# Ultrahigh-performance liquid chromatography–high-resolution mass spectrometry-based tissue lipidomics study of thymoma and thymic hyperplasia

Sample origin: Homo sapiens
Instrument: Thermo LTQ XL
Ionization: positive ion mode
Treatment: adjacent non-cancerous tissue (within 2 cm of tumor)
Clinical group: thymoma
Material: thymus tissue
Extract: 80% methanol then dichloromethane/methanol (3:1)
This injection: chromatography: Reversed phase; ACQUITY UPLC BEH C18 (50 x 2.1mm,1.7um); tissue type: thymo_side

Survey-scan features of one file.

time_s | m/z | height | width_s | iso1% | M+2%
32 | 127.122 | 1.1e4 | 6 | - | -
32 | 129.102 | 8.0e3 | 7 | - | -
32 | 520.432 | 6.0e3 | 7 | - | -
32 | 489.812 | 5.8e3 | 4 | - | -
32 | 652.408 | 5.7e3 | 6 | - | -
32 | 569.312 | 5.5e3 | 4 | - | -
32 | 107.966 | 4.7e3 | 4 | - | -
32 | 696.434 | 4.7e3 | 4 | - | -
32 | 497.190 | 4.4e3 | 7 | - | -
32 | 184.111 | 3.7e3 | 5 | - | -
32 | 406.328 | 3.3e3 | 5 | - | -
33 | 235.180 | 6.3e4 | 5 | 9 | -
33 | 116.070 | 5.7e4 | 6 | - | -
33 | 173.078 | 4.3e4 | 4 | - | -
33 | 268.180 | 3.4e4 | 6 | - | -
33 | 174.938 | 3.4e4 | 5 | - | -
33 | 302.280 | 3.2e4 | 5 | - | -
33 | 294.938 | 3.0e4 | 6 | - | -
33 | 212.149 | 2.7e4 | 5 | - | -
33 | 430.911 | 2.7e4 | 6 | - | -
33 | 172.133 | 1.9e4 | 5 | - | -
33 | 370.161 | 1.4e4 | 6 | - | -
33 | 350.288 | 1.3e4 | 6 | - | -
33 | 566.886 | 1.2e4 | 4 | - | -
33 | 234.206 | 1.2e4 | 7 | - | -
33 | 608.382 | 1.1e4 | 6 | - | -
33 | 152.143 | 1.1e4 | 5 | - | -
33 | 172.094 | 1.1e4 | 4 | - | -
33 | 226.951 | 9.7e3 | 4 | - | -
33 | 352.896 | 9.7e3 | 5 | - | -
33 | 525.284 | 7.8e3 | 5 | - | -
33 | 314.099 | 7.2e3 | 8 | - | -
33 | 258.110 | 5.8e3 | 7 | - | -
33 | 287.232 | 5.8e3 | 4 | - | -
33 | 155.154 | 5.7e3 | 4 | - | -
33 | 652.416 | 5.5e3 | 9 | - | -
33 | 182.103 | 5.4e3 | 4 | - | -
33 | 643.403 | 4.8e3 | 7 | - | -
33 | 445.284 | 4.1e3 | 7 | - | -
34 | 230.175 | 6.1e4 | 5 | - | -
34 | 273.167 | 4.3e4 | 5 | - | -
34 | 215.125 | 3.9e4 | 4 | - | -
34 | 186.148 | 2.4e4 | 5 | - | -
34 | 166.086 | 2.1e4 | 6 | - | -
34 | 541.209 | 1.7e4 | 6 | - | -
34 | 243.206 | 1.5e4 | 5 | - | -
34 | 288.253 | 1.5e4 | 7 | - | -
34 | 105.042 | 1.4e4 | 6 | - | -
34 | 284.206 | 1.4e4 | 8 | - | -
34 | 321.129 | 1.1e4 | 6 | - | -
34 | 409.181 | 1.0e4 | 4 | - | -
34 | 266.172 | 9.8e3 | 4 | - | -
34 | 362.925 | 9.6e3 | 5 | - | -
34 | 157.170 | 9.4e3 | 5 | - | -
34 | 582.264 | 8.8e3 | 6 | - | -
34 | 158.117 | 8.6e3 | 4 | - | -
34 | 229.190 | 8.5e3 | 3 | - | -
34 | 528.289 | 8.2e3 | 7 | - | -
34 | 242.175 | 7.4e3 | 7 | - | -
34 | 193.143 | 7.0e3 | 6 | - | -
34 | 228.159 | 6.9e3 | 6 | - | -
34 | 232.190 | 6.6e3 | 5 | - | -
34 | 277.104 | 6.6e3 | 5 | - | -
34 | 598.258 | 6.5e3 | 7 | - | -
34 | 580.247 | 6.2e3 | 6 | - | -
34 | 331.273 | 6.1e3 | 4 | - | -
34 | 208.131 | 5.4e3 | 6 | - | -
34 | 232.227 | 5.3e3 | 4 | - | -
34 | 342.130 | 5.2e3 | 7 | - | -
34 | 160.133 | 4.2e3 | 5 | - | -
35 | 516.329 | 7.1e4 | 4 | 27 | -
35 | 250.178 | 6.5e4 | 4 | - | -
35 | 285.253 | 3.1e4 | 6 | - | -
35 | 200.164 | 2.4e4 | 6 | - | -
35 | 284.269 | 2.4e4 | 6 | - | -
35 | 259.238 | 1.5e4 | 6 | - | -
35 | 261.194 | 1.5e4 | 4 | - | -
35 | 566.269 | 1.4e4 | 6 | - | -
35 | 256.191 | 1.3e4 | 5 | - | -
35 | 526.274 | 1.3e4 | 9 | - | -
35 | 548.258 | 1.2e4 | 6 | - | -
35 | 289.248 | 1.1e4 | 5 | - | -
35 | 378.319 | 1.0e4 | 5 | - | -
35 | 328.232 | 9.3e3 | 7 | - | -
35 | 251.185 | 8.8e3 | 6 | - | -
35 | 165.102 | 8.0e3 | 4 | - | -
35 | 542.193 | 6.6e3 | 6 | - | -
35 | 316.174 | 5.4e3 | 4 | - | -
36 | 387.179 | 5.6e4 | 5 | 21 | -
36 | 409.160 | 5.5e4 | 5 | - | -
36 | 240.196 | 5.1e4 | 5 | - | -
36 | 460.245 | 2.4e4 | 9 | - | -
36 | 425.134 | 2.3e4 | 5 | - | -
36 | 258.206 | 1.8e4 | 6 | - | -
36 | 632.412 | 1.7e4 | 4 | - | -
36 | 568.321 | 5.6e3 | 6 | - | -
36 | 433.251 | 3.7e4 | 10 | - | -
36 | 460.288 | 3.2e4 | 5 | - | -
36 | 819.412 | 2.4e4 | 5 | 60 | -
36 | 818.406 | 2.1e4 | 5 | - | -
36 | 510.279 | 1.9e4 | 7 | - | -
36 | 508.263 | 1.8e4 | 6 | - | -
36 | 246.248 | 1.7e4 | 6 | - | -
36 | 534.279 | 1.5e4 | 10 | - | -
36 | 254.211 | 1.2e4 | 7 | - | -
36 | 550.273 | 9.8e3 | 6 | - | -
36 | 516.270 | 9.1e3 | 12 | - | -
36 | 198.666 | 5.1e3 | 9 | - | -
37 | 318.309 | 6.1e4 | 7 | 20 | -
37 | 851.392 | 5.1e4 | 5 | 52 | -
37 | 660.443 | 4.2e4 | 5 | 49 | -
37 | 274.302 | 2.8e4 | 8 | 38 | -
37 | 273.493 | 2.3e4 | 6 | - | -
37 | 851.408 | 2.2e4 | 5 | - | -
37 | 616.418 | 1.5e4 | 7 | - | -
37 | 405.219 | 1.4e4 | 4 | - | -
37 | 315.392 | 8.9e3 | 14 | - | -
37 | 196.762 | 8.2e3 | 6 | - | -
37 | 1142.267 | 6.6e3 | 9 | - | -
37 | 151.035 | 5.4e3 | 11 | - | -
38 | 492.269 | 3.6e4 | 7 | - | -
38 | 192.138 | 3.0e4 | 5 | - | -
38 | 437.199 | 2.4e4 | 4 | - | -
38 | 198.657 | 2.3e4 | 7 | - | -
38 | 244.227 | 2.2e4 | 6 | - | -
38 | 433.222 | 1.8e4 | 5 | - | -
38 | 198.655 | 1.6e4 | 5 | - | -
38 | 518.308 | 1.4e4 | 7 | - | -
38 | 476.281 | 1.3e4 | 5 | - | -
38 | 536.331 | 1.2e4 | 10 | - | -
38 | 618.166 | 1.2e4 | 17 | - | -
38 | 529.324 | 1.1e4 | 7 | - | -
38 | 486.282 | 1.1e4 | 7 | - | -
38 | 242.211 | 9.2e3 | 9 | - | -
38 | 340.280 | 9.1e3 | 5 | - | -
38 | 446.251 | 9.0e3 | 10 | - | -
38 | 661.456 | 8.4e3 | 5 | - | -
38 | 119.083 | 8.3e3 | 6 | - | -
38 | 196.686 | 7.4e3 | 12 | - | -
38 | 198.651 | 7.4e3 | 10 | - | -
38 | 532.263 | 6.9e3 | 7 | - | -
38 | 503.308 | 6.6e3 | 6 | - | -
39 | 476.274 | 3.7e4 | 6 | 32 | -
39 | 108.060 | 2.0e4 | 6 | - | -
39 | 319.310 | 1.6e4 | 5 | - | -
39 | 794.627 | 1.6e4 | 17 | - | -
39 | 489.306 | 1.5e4 | 13 | - | -
39 | 429.283 | 1.3e4 | 17 | - | -
39 | 555.523 | 1.3e4 | 4 | - | -
39 | 965.879 | 1.2e4 | 15 | - | -
39 | 404.213 | 9.3e3 | 8 | - | -
39 | 241.473 | 8.5e3 | 16 | - | -
39 | 278.127 | 8.5e3 | 5 | - | -
39 | 196.846 | 7.4e3 | 15 | - | -
39 | 615.522 | 7.3e3 | 4 | - | -
39 | 100.111 | 6.6e3 | 8 | - | -
39 | 108.311 | 5.4e3 | 5 | - | -
40 | 460.285 | 6.2e4 | 8 | - | -
40 | 500.274 | 4.0e4 | 12 | 29 | -
40 | 196.766 | 3.8e4 | 11 | - | -
40 | 275.283 | 3.5e4 | 6 | - | -
40 | 460.247 | 3.1e4 | 8 | 22 | -
40 | 432.259 | 3.1e4 | 7 | - | -
40 | 283.741 | 3.1e4 | 8 | - | -
40 | 460.293 | 2.5e4 | 9 | - | -
40 | 244.263 | 2.3e4 | 6 | - | -
40 | 198.662 | 1.7e4 | 24 | - | -
40 | 362.318 | 1.7e4 | 5 | - | -
40 | 115.068 | 1.6e4 | 9 | - | -
40 | 281.080 | 1.5e4 | 5 | - | -
40 | 267.243 | 1.3e4 | 4 | - | -
40 | 460.206 | 1.3e4 | 6 | - | -
40 | 460.228 | 1.2e4 | 5 | - | -
40 | 274.710 | 1.2e4 | 6 | - | -
40 | 256.251 | 1.0e4 | 6 | - | -
40 | 460.310 | 9.6e3 | 8 | - | -
40 | 560.333 | 7.5e3 | 7 | - | -
40 | 196.770 | 6.7e3 | 7 | - | -
41 | 274.259 | 6.7e4 | 7 | 19 | -
41 | 483.246 | 1.6e4 | 7 | - | -
41 | 474.282 | 1.5e4 | 9 | - | -
41 | 301.284 | 1.1e4 | 7 | - | -
41 | 460.317 | 9.9e3 | 9 | - | -
41 | 343.294 | 9.8e3 | 5 | - | -
41 | 256.227 | 8.6e3 | 6 | - | -
42 | 304.299 | 7.0e4 | 4 | - | -
42 | 316.284 | 4.3e4 | 5 | - | -
42 | 288.289 | 4.2e4 | 5 | 13 | -
42 | 117.138 | 3.6e4 | 11 | - | -
42 | 494.285 | 2.0e4 | 7 | - | -
42 | 170.066 | 1.6e4 | 11 | - | -
42 | 186.221 | 1.2e4 | 5 | - | -
42 | 460.216 | 1.1e4 | 7 | - | -
42 | 722.977 | 6.8e3 | 6 | - | -
42 | 354.227 | 6.3e3 | 4 | - | -
43 | 518.285 | 3.2e4 | 6 | - | -
43 | 494.381 | 2.8e4 | 5 | - | -
43 | 350.304 | 2.6e4 | 7 | - | -
43 | 434.381 | 2.0e4 | 5 | - | -
43 | 198.659 | 1.8e4 | 17 | - | -
43 | 858.218 | 1.3e4 | 5 | - | -
43 | 116.106 | 9.4e3 | 7 | - | -
43 | 278.247 | 6.7e3 | 7 | - | -
43 | 496.301 | 5.5e3 | 5 | - | -
44 | 238.180 | 1.9e4 | 5 | - | -
44 | 678.447 | 1.3e4 | 14 | 98 | -
44 | 339.299 | 9.9e3 | 5 | - | -
44 | 707.235 | 6.4e3 | 5 | - | -
44 | 131.162 | 5.8e3 | 8 | - | -
45 | 220.112 | 3.8e4 | 4 | - | -
45 | 632.168 | 2.3e4 | 6 | - | -
45 | 716.506 | 2.3e4 | 5 | 40 | -
45 | 266.211 | 2.2e4 | 5 | - | -
45 | 280.248 | 1.9e4 | 5 | - | -
45 | 700.460 | 1.4e4 | 5 | 73 | -
45 | 631.160 | 1.3e4 | 6 | - | -
45 | 386.325 | 1.0e4 | 7 | - | -
45 | 221.153 | 8.4e3 | 4 | - | -
45 | 692.152 | 5.0e3 | 8 | - | -
45 | 366.299 | 6.5e4 | 7 | 11 | -
45 | 590.398 | 5.0e4 | 6 | 81 | -
45 | 206.096 | 4.2e4 | 4 | - | -
45 | 612.411 | 3.5e4 | 6 | 78 | -
45 | 619.160 | 3.0e4 | 8 | 38 | -
45 | 111.091 | 2.9e4 | 9 | - | -
45 | 664.158 | 2.8e4 | 10 | 50 | -
45 | 634.423 | 2.8e4 | 6 | 68 | -
45 | 614.178 | 2.2e4 | 5 | 35 | -
45 | 752.512 | 2.2e4 | 5 | 42 | -
45 | 656.437 | 1.8e4 | 6 | 73 | -
45 | 280.263 | 1.6e4 | 6 | - | -
45 | 676.231 | 1.4e4 | 5 | - | -
45 | 706.204 | 9.4e3 | 10 | - | -
45 | 286.237 | 9.0e3 | 7 | - | -
45 | 1162.764 | 9.0e3 | 5 | - | -
45 | 431.383 | 8.0e3 | 9 | - | -
45 | 353.323 | 7.3e3 | 6 | - | -
45 | 636.162 | 7.2e3 | 6 | - | -
45 | 286.274 | 6.3e3 | 4 | - | -
46 | 678.210 | 3.5e4 | 9 | 41 | -
46 | 1074.710 | 2.8e4 | 6 | 60 | -
46 | 115.122 | 2.7e4 | 9 | - | -
46 | 708.485 | 2.6e4 | 6 | 31 | -
46 | 1118.736 | 1.3e4 | 4 | 70 | -
46 | 796.537 | 1.2e4 | 6 | - | -
46 | 646.147 | 1.2e4 | 8 | - | -
46 | 442.315 | 1.1e4 | 6 | - | -
46 | 840.563 | 1.1e4 | 4 | - | -
46 | 272.295 | 9.8e3 | 6 | - | -
46 | 635.155 | 6.6e3 | 6 | - | -
46 | 611.247 | 4.4e3 | 5 | - | -
47 | 476.275 | 5.7e4 | 5 | - | -
47 | 324.216 | 4.9e4 | 5 | - | -
47 | 411.357 | 4.0e4 | 8 | 24 | -
47 | 314.341 | 3.4e4 | 5 | 19 | -
47 | 436.307 | 3.3e4 | 5 | - | -
47 | 620.434 | 2.8e4 | 6 | 32 | -
47 | 522.412 | 2.7e4 | 6 | - | -
47 | 664.460 | 2.1e4 | 6 | 53 | -
47 | 815.507 | 1.4e4 | 5 | - | -
47 | 882.610 | 1.3e4 | 4 | - | -
47 | 787.458 | 1.3e4 | 5 | - | -
47 | 859.536 | 1.2e4 | 5 | - | -
47 | 875.508 | 1.2e4 | 5 | - | -
47 | 344.315 | 8.9e3 | 5 | - | -
47 | 926.637 | 8.9e3 | 4 | - | -
47 | 708.496 | 8.0e3 | 5 | - | -
47 | 301.141 | 7.9e3 | 4 | - | -
47 | 332.330 | 7.9e3 | 4 | - | -
47 | 139.122 | 7.6e3 | 14 | - | -
47 | 396.273 | 7.0e3 | 7 | - | -
47 | 650.135 | 5.5e3 | 6 | - | -
48 | 488.356 | 5.6e4 | 5 | 19 | -
48 | 532.382 | 3.8e4 | 5 | 19 | -
48 | 316.320 | 2.9e4 | 5 | - | -
48 | 576.408 | 2.6e4 | 6 | 35 | -
48 | 332.294 | 2.2e4 | 5 | - | -
48 | 750.532 | 2.1e4 | 5 | - | -
48 | 794.558 | 2.1e4 | 5 | - | -
48 | 771.481 | 1.6e4 | 5 | - | -
48 | 568.337 | 1.5e4 | 6 | - | -
48 | 831.482 | 1.4e4 | 5 | - | -
48 | 838.585 | 1.3e4 | 5 | 80 | -
48 | 471.819 | 1.2e4 | 6 | - | -
48 | 205.085 | 1.1e4 | 7 | - | -
48 | 398.361 | 1.0e4 | 4 | - | -
48 | 314.268 | 9.5e3 | 11 | - | -
48 | 493.832 | 6.8e3 | 6 | - | -
48 | 375.356 | 6.6e3 | 4 | - | -
49 | 343.331 | 5.1e4 | 7 | - | -
49 | 354.335 | 2.9e4 | 10 | - | -
49 | 372.346 | 2.9e4 | 6 | - | -
49 | 395.361 | 2.9e4 | 9 | - | -
49 | 384.309 | 2.6e4 | 5 | - | -
49 | 706.507 | 2.0e4 | 5 | - | -
49 | 428.335 | 1.8e4 | 5 | - | -
49 | 429.367 | 1.7e4 | 5 | - | -
49 | 390.109 | 1.6e4 | 5 | - | -
49 | 391.107 | 1.5e4 | 5 | - | -
49 | 679.504 | 1.4e4 | 4 | - | -
49 | 799.324 | 1.2e4 | 4 | - | -
49 | 854.550 | 1.2e4 | 5 | - | -
49 | 465.327 | 1.0e4 | 4 | - | -
49 | 468.306 | 8.6e3 | 5 | - | -
49 | 322.273 | 7.5e3 | 6 | - | -
49 | 180.628 | 6.6e3 | 4 | - | -
50 | 356.278 | 5.6e4 | 5 | - | -
50 | 424.304 | 3.6e4 | 6 | - | -
50 | 655.379 | 2.8e4 | 5 | - | -
50 | 494.322 | 2.2e4 | 5 | - | -
50 | 417.403 | 2.2e4 | 5 | - | -
50 | 662.481 | 2.2e4 | 5 | - | -
50 | 912.619 | 1.5e4 | 6 | 72 | -
50 | 284.294 | 1.5e4 | 5 | - | -
50 | 369.346 | 1.5e4 | 7 | - | -
50 | 743.431 | 1.5e4 | 7 | - | -
50 | 352.305 | 1.0e4 | 5 | - | -
50 | 956.648 | 9.2e3 | 5 | - | -
50 | 705.474 | 7.2e3 | 5 | - | -
51 | 1003.574 | 6.7e4 | 5 | 63 | -
51 | 780.542 | 5.5e4 | 5 | 38 | -
51 | 824.567 | 4.2e4 | 6 | 46 | -
51 | 298.274 | 4.2e4 | 6 | - | -
51 | 618.454 | 3.0e4 | 5 | 45 | -
51 | 342.372 | 2.8e4 | 7 | 20 | -
51 | 639.404 | 2.4e4 | 5 | 41 | -
51 | 524.273 | 2.4e4 | 6 | - | -
51 | 868.595 | 2.3e4 | 6 | 56 | -
51 | 308.279 | 2.1e4 | 6 | - | -
51 | 699.404 | 2.1e4 | 5 | 54 | -
51 | 452.275 | 2.0e4 | 5 | - | -
51 | 478.262 | 2.0e4 | 6 | - | -
51 | 611.352 | 1.7e4 | 5 | - | -
51 | 683.431 | 1.7e4 | 6 | - | -
51 | 390.320 | 1.2e4 | 7 | - | -
51 | 727.455 | 1.2e4 | 6 | - | -
51 | 125.574 | 9.9e3 | 5 | - | -
51 | 158.615 | 8.7e3 | 4 | - | -
51 | 196.844 | 6.0e3 | 11 | - | -
52 | 574.428 | 5.3e4 | 5 | 37 | -
52 | 298.346 | 5.0e4 | 5 | - | -
52 | 324.289 | 4.4e4 | 5 | 12 | -
52 | 444.403 | 4.2e4 | 5 | 21 | -
52 | 551.352 | 2.9e4 | 5 | 26 | -
52 | 379.246 | 2.9e4 | 5 | - | -
52 | 1021.620 | 2.8e4 | 4 | - | -
52 | 595.378 | 2.7e4 | 5 | - | -
52 | 570.352 | 2.6e4 | 5 | 24 | -
52 | 567.326 | 2.0e4 | 5 | - | -
52 | 572.254 | 1.9e4 | 6 | - | -
52 | 441.317 | 1.7e4 | 5 | - | -
52 | 198.664 | 9.6e3 | 8 | - | -
52 | 304.299 | 8.8e3 | 4 | - | -
52 | 337.273 | 8.4e3 | 5 | - | -
52 | 344.334 | 8.0e3 | 7 | - | -
52 | 196.769 | 7.1e3 | 7 | - | -
52 | 662.451 | 7.0e3 | 9 | - | -
52 | 130.086 | 6.5e3 | 5 | - | -
52 | 372.365 | 5.4e3 | 7 | - | -
53 | 736.517 | 6.0e4 | 6 | 51 | -
53 | 507.326 | 5.3e4 | 5 | 29 | -
53 | 350.304 | 4.7e4 | 5 | - | -
53 | 196.764 | 3.0e4 | 13 | - | -
53 | 594.470 | 1.9e4 | 6 | - | -
53 | 997.622 | 1.9e4 | 7 | 63 | -
53 | 566.439 | 1.8e4 | 5 | - | -
53 | 523.301 | 1.4e4 | 3 | - | -
53 | 776.569 | 1.1e4 | 4 | - | -
53 | 119.574 | 9.8e3 | 5 | - | -
53 | 732.554 | 8.4e3 | 5 | - | -
53 | 461.282 | 7.8e3 | 6 | - | -
53 | 511.370 | 6.7e3 | 4 | - | -
54 | 814.615 | 3.9e4 | 5 | 47 | -
54 | 548.253 | 2.6e4 | 5 | - | -
54 | 688.517 | 2.0e4 | 5 | - | -
54 | 507.269 | 1.8e4 | 4 | - | -
54 | 198.658 | 1.7e4 | 3 | - | -
54 | 523.244 | 1.7e4 | 4 | - | -
54 | 463.301 | 1.7e4 | 6 | - | -
54 | 794.622 | 1.4e4 | 9 | - | -
54 | 732.542 | 1.1e4 | 5 | - | -
54 | 981.595 | 1.1e4 | 10 | 51 | -
54 | 548.298 | 8.5e3 | 6 | - | -
54 | 410.346 | 7.7e3 | 4 | - | -
55 | 546.354 | 5.0e4 | 5 | 26 | -
55 | 600.465 | 4.0e4 | 5 | 39 | -
55 | 644.491 | 2.9e4 | 6 | 46 | -
55 | 558.375 | 2.1e4 | 4 | - | -
55 | 478.257 | 1.5e4 | 5 | - | -
55 | 366.320 | 1.4e4 | 5 | - | -
55 | 398.325 | 7.1e4 | 5 | 17 | -
55 | 556.439 | 5.0e4 | 5 | - | -
55 | 524.296 | 3.8e4 | 6 | 30 | -
55 | 526.408 | 2.0e4 | 6 | - | -
55 | 322.295 | 1.7e4 | 5 | - | -
55 | 242.284 | 1.2e4 | 4 | - | -
55 | 838.615 | 1.1e4 | 4 | - | -
55 | 426.356 | 7.2e3 | 5 | - | -
56 | 353.351 | 5.8e4 | 4 | 17 | -
56 | 472.362 | 4.1e4 | 6 | 28 | -
